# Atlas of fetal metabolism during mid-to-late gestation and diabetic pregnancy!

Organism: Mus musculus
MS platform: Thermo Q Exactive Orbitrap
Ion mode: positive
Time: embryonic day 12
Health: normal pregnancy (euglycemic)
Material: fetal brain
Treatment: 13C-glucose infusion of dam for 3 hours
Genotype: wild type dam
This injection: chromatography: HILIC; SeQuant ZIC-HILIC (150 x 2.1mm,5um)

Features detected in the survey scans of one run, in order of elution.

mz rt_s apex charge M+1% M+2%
128.070 1181 5.8e3 - - -
292.829 1181 5.6e3 - - -
496.732 1181 5.0e3 - - -
174.917 1181 4.5e3 - - -
356.802 1184 1.3e4 - - -
438.749 1184 1.0e4 - - -
294.885 1184 6.2e3 - - -
504.719 1184 5.9e3 - - -
235.902 1184 5.7e3 - - -
212.012 1188 5.2e4 - - -
238.890 1188 1.8e4 - - -
274.857 1188 1.5e4 - - -
316.814 1188 1.3e4 - - -
250.896 1188 1.2e4 - - -
410.818 1188 1.0e4 - - -
351.130 1188 7.5e3 - - -
276.855 1188 6.6e3 - - -
358.800 1188 6.2e3 - - -
422.775 1188 5.9e3 - - -
282.880 1188 5.2e3 - - -
212.911 1188 4.6e3 - - -
218.891 1191 2.9e4 - - -
258.883 1191 1.6e4 - - -
220.889 1191 1.0e4 - - -
174.895 1191 9.9e3 - - -
428.820 1191 9.0e3 - - -
328.873 1191 8.3e3 - - -
372.862 1191 8.0e3 - - -
212.940 1191 7.5e3 - - -
118.052 1191 6.6e3 - - -
371.988 1191 5.8e3 - - -
406.800 1191 5.1e3 - - -
188.091 1191 4.5e3 - - -
266.865 1195 2.5e4 - - -
234.869 1195 2.2e4 - - -
394.844 1195 1.4e4 - - -
211.957 1195 1.3e4 - - -
196.878 1195 8.7e3 - - -
316.867 1195 8.5e3 - - -
244.924 1195 6.7e3 - - -
406.850 1195 5.3e3 - - -
174.148 1195 5.1e3 - - -
184.133 1195 4.8e3 - - -
169.085 1195 4.3e3 - - -
144.927 1198 2.4e5 - - -
142.026 1198 3.3e4 - - -
272.032 1198 1.8e4 - - -
219.929 1198 1.3e4 - - -
328.864 1198 1.2e4 - - -
300.840 1198 1.2e4 - - -
222.917 1198 1.1e4 - - -
234.922 1198 1.1e4 - - -
235.956 1198 1.0e4 - - -
212.073 1198 8.2e3 - - -
454.811 1198 8.2e3 - - -
228.006 1198 7.3e3 - - -
218.041 1198 6.9e3 - - -
278.911 1198 6.6e3 - - -
212.067 1198 6.3e3 - - -
350.847 1198 5.8e3 - - -
316.896 1198 5.1e3 - - -
266.906 1198 4.6e3 - - -
209.068 1201 8.3e4 1 8 7
184.919 1201 5.3e4 - - -
202.917 1201 2.8e4 - - -
178.902 1201 2.3e4 - - -
136.946 1201 2.3e4 - - -
289.933 1201 1.9e4 - - -
312.899 1201 1.4e4 - - -
242.909 1201 1.3e4 - - -
356.888 1201 1.2e4 - - -
158.921 1201 1.1e4 - - -
290.917 1201 9.8e3 - - -
322.901 1201 5.1e3 - - -
228.909 1201 5.0e3 - - -
138.944 1201 3.9e3 - - -
218.895 1205 2.7e4 - - -
250.891 1205 1.3e4 - - -
390.876 1205 1.1e4 - - -
367.910 1205 1.0e4 - - -
434.866 1205 1.0e4 - - -
378.872 1205 1.0e4 - - -
180.904 1205 1.0e4 - - -
438.837 1205 9.9e3 - - -
312.890 1205 7.3e3 - - -
204.915 1205 6.5e3 - - -
308.881 1205 5.9e3 - - -
313.933 1205 5.1e3 - - -
152.923 1205 4.6e3 - - -
284.866 1209 1.1e4 - - -
394.873 1209 5.3e3 - - -
216.159 1209 4.1e3 - - -
213.016 1209 4.1e3 - - -
421.320 1209 3.9e3 - - -
212.062 1212 5.6e4 - - -
212.125 1212 2.9e4 - - -
112.076 1212 4.2e3 - - -
212.121 1216 7.8e3 - - -
164.091 1216 7.4e3 - - -
212.175 1219 6.1e4 - - -
257.151 1219 1.6e4 - - -
84.081 1219 5.1e3 - - -
118.061 1219 4.1e3 - - -
128.953 1223 8.7e4 - - -
218.948 1223 1.9e4 - - -
292.907 1223 5.5e3 - - -
250.932 1223 4.8e3 - - -
462.144 1223 4.3e3 - - -
205.118 1223 4.1e3 - - -
100.039 1223 4.1e3 - - -
212.107 1226 3.6e4 - - -
296.925 1226 2.4e4 - - -
142.948 1226 2.0e4 - - -
268.892 1226 1.3e4 - - -
406.886 1226 8.0e3 - - -
384.904 1226 7.4e3 - - -
180.964 1226 5.6e3 - - -
212.130 1229 5.6e4 - - -
226.936 1229 1.6e4 - - -
102.013 1229 8.0e3 - - -
184.961 1229 7.7e3 - - -
450.009 1229 6.7e3 - - -
306.927 1229 6.6e3 - - -
296.917 1229 6.0e3 - - -
419.891 1229 4.6e3 - - -
200.200 1229 4.4e3 - - -
175.107 1229 4.0e3 - - -
204.159 1229 3.9e3 - - -
308.090 1229 3.9e3 - - -
145.018 1233 2.3e4 - - -
142.005 1233 2.2e4 - - -
164.930 1233 1.2e4 - - -
196.966 1233 1.2e4 - - -
400.880 1233 6.5e3 - - -
145.097 1233 5.4e3 - - -
118.090 1233 3.5e3 - - -
168.946 1237 4.4e4 - - -
140.971 1237 2.3e4 - - -
422.862 1237 9.7e3 - - -
316.990 1237 4.8e3 - - -
200.950 1237 4.2e3 - - -
226.097 1237 3.8e3 - - -
144.043 1240 6.6e3 - - -
524.855 1240 4.1e3 - - -
133.097 1244 6.4e3 - - -
206.102 1244 4.8e3 - - -
171.053 1244 4.2e3 - - -
217.006 1244 4.1e3 - - -
161.998 1244 3.9e3 - - -
212.074 1247 1.2e4 - - -
228.950 1247 9.8e3 - - -
274.935 1247 4.9e3 - - -
221.073 1247 4.0e3 - - -
177.054 1247 3.9e3 - - -
219.982 1251 3.3e4 - - -
362.896 1251 9.5e3 - - -
212.049 1251 8.8e3 - - -
458.884 1251 5.2e3 - - -
278.927 1251 4.8e3 - - -
180.044 1254 3.0e4 - - -
359.920 1254 9.1e3 - - -
222.946 1254 8.7e3 - - -
223.953 1254 5.3e3 - - -
194.098 1254 4.0e3 - - -
174.076 1254 3.9e3 - - -
138.055 1254 3.7e3 - - -
212.128 1257 6.2e4 - - -
212.117 1257 9.6e3 - - -
188.941 1257 7.0e3 - - -
421.320 1257 4.6e3 - - -
104.082 1257 4.3e3 - - -
212.011 1261 4.4e4 - - -
212.068 1261 7.3e3 - - -
125.019 1261 5.0e3 - - -
275.977 1265 6.0e3 - - -
157.028 1268 1.3e4 - - -
382.199 1268 5.0e3 - - -
177.148 1268 4.0e3 - - -
321.912 1272 6.9e3 - - -
282.924 1272 6.3e3 - - -
223.979 1272 5.0e3 - - -
299.955 1272 4.6e3 - - -
379.898 1272 3.4e3 - - -
163.029 1275 2.4e4 - - -
418.891 1275 2.1e4 - - -
240.047 1275 7.4e3 - - -
262.937 1275 7.0e3 - - -
179.010 1275 4.4e3 - - -
172.109 1275 4.0e3 - - -
445.053 1275 3.5e3 - - -
257.152 1279 1.7e4 - - -
162.070 1279 1.5e4 - - -
138.070 1279 7.7e3 - - -
298.921 1279 3.9e3 - - -
286.200 1279 3.7e3 - - -
212.178 1282 6.0e4 1 7 -
198.000 1282 3.3e4 - - -
297.959 1282 2.8e4 - - -
180.002 1282 7.7e3 - - -
220.924 1282 5.2e3 - - -
423.181 1282 4.8e3 - - -
213.015 1282 4.0e3 - - -
161.998 1282 4.0e3 - - -
104.043 1282 3.9e3 - - -
207.072 1282 3.8e3 - - -
212.103 1286 4.1e4 - - -
277.956 1286 1.2e4 - - -
274.958 1286 7.3e3 - - -
437.897 1286 6.7e3 - - -
198.961 1286 6.5e3 - - -
218.984 1286 6.0e3 - - -
142.051 1286 5.8e3 - - -
312.999 1286 4.2e3 - - -
174.013 1289 6.9e3 - - -
165.070 1289 5.3e3 - - -
341.937 1289 4.7e3 - - -
259.962 1289 4.7e3 - - -
239.148 1289 4.3e3 - - -
360.901 1293 5.6e3 - - -
177.054 1293 4.0e3 - - -
195.982 1296 3.5e4 - - -
340.914 1296 1.9e4 - - -
220.177 1296 5.1e3 - - -
536.861 1296 4.7e3 - - -
198.016 1296 4.6e3 - - -
100.039 1296 3.4e3 - - -
212.013 1300 5.5e4 - - -
84.045 1300 5.0e3 - - -
171.053 1300 4.3e3 - - -
258.928 1300 4.2e3 - - -
284.294 1300 4.1e3 - - -
348.977 1300 3.7e3 - - -
215.973 1303 1.3e4 - - -
352.919 1303 4.3e3 - - -
331.943 1303 4.0e3 - - -
119.039 1307 1.3e5 - - -
212.136 1307 1.4e4 - - -
199.979 1307 1.0e4 - - -
155.990 1307 7.0e3 - - -
212.048 1307 6.6e3 - - -
164.066 1310 1.2e5 1 12 -
197.016 1310 8.3e4 - - -
374.902 1310 2.5e4 - - -
163.032 1310 1.6e4 - - -
538.838 1310 7.0e3 - - -
245.019 1310 6.4e3 - - -
217.949 1310 5.9e3 - - -
335.905 1310 5.0e3 - - -
176.128 1310 3.1e3 - - -
273.959 1314 6.3e4 - - -
173.016 1314 3.0e4 - - -
247.982 1314 1.1e4 - - -
337.939 1314 7.8e3 - - -
206.943 1314 7.4e3 - - -
187.944 1314 5.6e3 - - -
346.980 1317 3.4e4 1 15 -
139.029 1317 1.5e4 - - -
300.922 1317 1.3e4 - - -
125.038 1317 1.1e4 - - -
294.024 1317 8.5e3 - - -
203.993 1317 6.4e3 - - -
124.004 1317 5.7e3 - - -
275.956 1317 4.6e3 - - -
415.914 1317 4.3e3 - - -
112.051 1317 4.1e3 - - -
104.059 1317 4.1e3 - - -
153.957 1317 3.9e3 - - -
154.086 1317 3.6e3 - - -
212.060 1320 6.4e4 - - -
251.977 1320 2.4e4 - - -
269.003 1320 1.8e4 - - -
162.045 1320 1.4e4 - - -
419.913 1320 7.0e3 - - -
171.088 1320 6.4e3 - - -
171.172 1320 6.1e3 - - -
133.097 1320 4.2e3 - - -
212.126 1324 5.4e4 - - -
121.019 1324 3.1e4 - - -
174.000 1324 2.8e4 - - -
282.972 1324 1.3e4 - - -
178.968 1324 1.2e4 - - -
403.936 1324 9.5e3 - - -
140.021 1324 5.7e3 - - -
200.950 1324 4.8e3 - - -
143.070 1324 4.6e3 - - -
260.942 1324 4.5e3 - - -
263.960 1324 4.2e3 - - -
375.900 1324 3.6e3 - - -
212.174 1327 6.1e4 - - -
233.967 1327 1.7e4 - - -
212.070 1327 1.3e4 - - -
168.043 1327 1.3e4 - - -
118.005 1327 6.6e3 - - -
437.923 1327 6.5e3 - - -
203.006 1327 6.3e3 - - -
280.983 1327 5.9e3 - - -
250.993 1331 3.9e4 - - -
212.137 1331 1.3e4 - - -
445.053 1331 4.5e3 - - -
271.089 1331 4.5e3 - - -
342.201 1331 4.4e3 - - -
277.971 1331 4.3e3 - - -
212.014 1334 5.6e4 - - -
97.992 1334 3.6e4 - - -
156.002 1334 1.2e4 - - -
167.046 1334 9.5e3 - - -
164.024 1334 6.0e3 - - -
356.888 1334 3.7e3 - - -
76.040 1334 3.3e3 - - -
274.993 1338 3.0e4 - - -
120.023 1338 1.7e4 - - -
140.997 1338 1.7e4 - - -
199.995 1338 1.6e4 - - -
216.047 1338 1.4e4 - - -
143.048 1338 7.3e3 - - -
325.959 1338 7.0e3 - - -
89.071 1338 6.2e3 - - -
188.024 1338 6.1e3 - - -
219.970 1338 6.1e3 - - -
116.002 1338 5.9e3 - - -
251.992 1338 4.8e3 - - -
175.107 1338 4.8e3 - - -
191.027 1338 4.8e3 - - -
217.006 1338 4.6e3 - - -
95.040 1341 1.3e4 - - -
143.030 1341 7.4e3 - - -
118.072 1341 5.5e3 - - -
129.066 1341 5.1e3 - - -
304.986 1341 5.0e3 - - -
213.064 1341 4.6e3 - - -
96.024 1341 4.4e3 - - -
207.072 1341 4.4e3 - - -
116.107 1341 4.4e3 - - -
138.055 1341 3.6e3 - - -
141.050 1345 4.5e4 - - -
195.977 1345 1.9e4 - - -
274.943 1345 1.8e4 - - -
212.120 1345 9.5e3 - - -
260.997 1345 7.8e3 - - -
257.966 1345 6.9e3 - - -
375.924 1345 5.6e3 - - -
281.969 1345 5.0e3 - - -
169.085 1345 3.6e3 - - -
124.041 1348 9.8e3 - - -
223.979 1348 3.9e3 - - -
352.919 1348 3.8e3 - - -
182.023 1352 6.2e4 - - -
135.066 1352 4.4e4 - - -
198.096 1352 1.3e4 - - -
223.050 1352 5.9e3 - - -
288.194 1352 5.1e3 - - -
240.997 1352 4.7e3 - - -
341.936 1352 4.5e3 - - -
304.954 1352 4.0e3 - - -
139.017 1355 1.3e5 - - -
166.046 1355 8.1e4 - - -
166.064 1355 1.8e4 - - -
96.957 1355 1.4e4 - - -
239.963 1355 1.1e4 - - -
197.008 1355 1.1e4 - - -
260.911 1355 6.3e3 - - -
183.097 1355 5.7e3 - - -
223.985 1355 5.4e3 - - -
312.999 1355 4.8e3 - - -
447.345 1355 3.9e3 - - -
137.983 1359 4.6e4 - - -
186.943 1359 4.3e4 - - -
120.972 1359 4.1e4 1 13 -
202.921 1359 3.9e4 - - -
122.006 1359 3.9e4 - - -
162.929 1359 3.7e4 - - -
203.955 1359 2.8e4 - - -
136.949 1359 2.0e4 - - -
275.090 1359 1.8e4 - - -
291.067 1359 1.6e4 - - -
290.033 1359 1.6e4 - - -
304.936 1359 8.7e3 - - -
356.004 1359 8.2e3 - - -
159.007 1359 7.5e3 - - -
261.945 1359 7.4e3 - - -
220.919 1359 6.5e3 - - -
100.024 1359 5.7e3 - - -
224.075 1359 5.7e3 - - -
82.014 1359 5.0e3 - - -
274.056 1362 2.1e4 - - -
212.066 1362 1.2e4 - - -
202.068 1362 9.6e3 - - -
256.058 1365 3.7e4 - - -
212.134 1365 1.8e4 - - -
212.078 1365 1.5e4 - - -
212.116 1365 1.5e4 - - -
126.052 1365 1.4e4 - - -
166.974 1365 1.2e4 - - -
296.050 1365 1.0e4 - - -
234.917 1365 1.0e4 - - -
81.017 1365 6.6e3 - - -
212.011 1369 8.5e4 - - -
212.086 1369 8.1e4 - - -
394.351 1369 2.0e4 - - -
438.377 1369 1.9e4 - - -
